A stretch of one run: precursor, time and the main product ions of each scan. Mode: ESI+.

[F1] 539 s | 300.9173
56.998 / 16
80.951 / 30
86.107 / 100
87.099 / 45
96.970 / 23
102.006 / 48
105.000 / 28
123.061 / 57
124.090 / 32
143.113 / 35
158.976 / 25
174.945 / 16
184.826 / 25
202.129 / 40
203.128 / 17
214.957 / 17
216.065 / 55
222.933 / 24
232.984 / 17
241.993 / 54
242.972 / 41
283.050 / 31

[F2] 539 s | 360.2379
62.031 / 8
73.032 / 5
80.990 / 11
84.062 / 11
99.038 / 25
100.031 / 8
101.069 / 7
102.060 / 100
115.024 / 5
123.122 / 28
141.990 / 14
146.179 / 9
158.990 / 40
162.005 / 5
162.989 / 13
163.954 / 6
176.132 / 17
184.068 / 5
216.137 / 52
219.024 / 5
220.188 / 5
260.050 / 33

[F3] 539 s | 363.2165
57.010 / 13
90.942 / 100
99.096 / 5
102.097 / 8
121.047 / 10
148.998 / 30
158.952 / 53
202.039 / 4
226.926 / 12
239.968 / 5
250.969 / 5
269.187 / 10
304.974 / 9
309.207 / 5
327.199 / 7
345.143 / 5

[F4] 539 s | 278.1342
56.999 / 6
58.002 / 18
80.978 / 14
97.048 / 9
115.099 / 7
123.099 / 21
126.028 / 5
140.053 / 8
141.978 / 9
149.985 / 8
160.044 / 9
162.072 / 14
170.943 / 10
202.104 / 19
204.069 / 86
206.046 / 40
209.924 / 9
216.136 / 9
220.163 / 6
222.069 / 100
236.064 / 10
258.105 / 6

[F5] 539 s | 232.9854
54.958 / 18
56.944 / 55
62.954 / 17
69.002 / 14
80.929 / 18
82.977 / 23
96.884 / 100
105.087 / 40
107.005 / 16
121.033 / 16
145.096 / 27
148.921 / 24
150.956 / 14
152.960 / 47
160.969 / 33
169.058 / 16
175.126 / 27
176.909 / 55
187.216 / 15
191.154 / 26
205.011 / 21
215.054 / 75

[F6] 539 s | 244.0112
54.919 / 57
56.999 / 13
69.043 / 11
72.976 / 26
81.075 / 13
83.076 / 100
85.005 / 20
87.030 / 27
95.088 / 9
102.082 / 58
103.007 / 39
104.100 / 24
120.941 / 48
123.113 / 23
129.976 / 9
144.063 / 71
159.948 / 22
163.976 / 49
180.203 / 13
202.130 / 14
215.997 / 12
226.114 / 44

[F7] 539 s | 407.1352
80.989 / 45
82.924 / 29
90.958 / 25
102.050 / 16
104.970 / 22
123.063 / 26
134.951 / 100
144.911 / 17
203.011 / 64
227.060 / 17
230.980 / 21
232.955 / 16
250.813 / 17
270.932 / 76
289.064 / 41
310.892 / 18
334.728 / 26
338.996 / 15
346.934 / 19
348.989 / 33
356.787 / 17
389.019 / 26

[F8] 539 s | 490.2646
80.973 / 19
99.136 / 35
102.085 / 62
123.099 / 32
145.057 / 8
160.093 / 10
184.097 / 21
189.237 / 7
198.798 / 12
206.079 / 9
246.174 / 100
250.106 / 7
250.856 / 9
264.754 / 8
285.954 / 8
333.684 / 8
349.116 / 7
374.987 / 8
390.164 / 29
418.124 / 7
454.057 / 7
472.023 / 9

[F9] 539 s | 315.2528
56.978 / 15
61.995 / 14
81.031 / 37
84.057 / 12
84.943 / 12
91.013 / 20
102.114 / 100
121.043 / 10
134.919 / 19
139.079 / 13
142.977 / 14
145.029 / 15
148.981 / 17
189.006 / 14
193.039 / 37
202.131 / 32
203.094 / 19
226.079 / 16
242.020 / 14
246.111 / 37
265.125 / 14
302.132 / 11

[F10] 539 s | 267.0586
56.951 / 18
69.027 / 11
80.938 / 100
82.896 / 56
84.928 / 13
91.011 / 11
95.048 / 12
98.905 / 16
109.023 / 15
123.070 / 12
133.115 / 18
134.991 / 10
140.836 / 11
145.063 / 13
147.051 / 9
148.911 / 16
165.055 / 15
189.064 / 18
206.981 / 14
222.779 / 11
225.019 / 35
249.169 / 19

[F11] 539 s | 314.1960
57.035 / 4
78.946 / 5
81.094 / 47
83.106 / 4
85.007 / 15
91.007 / 69
92.025 / 42
99.023 / 14
99.991 / 6
123.161 / 5
149.013 / 31
149.977 / 24
153.162 / 6
216.100 / 7
225.058 / 100
225.997 / 5

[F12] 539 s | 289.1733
91.034 / 24
148.018 / 100
166.079 / 61
289.177 / 7

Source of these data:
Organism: Homo sapiens
Mass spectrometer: Orbitrap Eclipse
Preparation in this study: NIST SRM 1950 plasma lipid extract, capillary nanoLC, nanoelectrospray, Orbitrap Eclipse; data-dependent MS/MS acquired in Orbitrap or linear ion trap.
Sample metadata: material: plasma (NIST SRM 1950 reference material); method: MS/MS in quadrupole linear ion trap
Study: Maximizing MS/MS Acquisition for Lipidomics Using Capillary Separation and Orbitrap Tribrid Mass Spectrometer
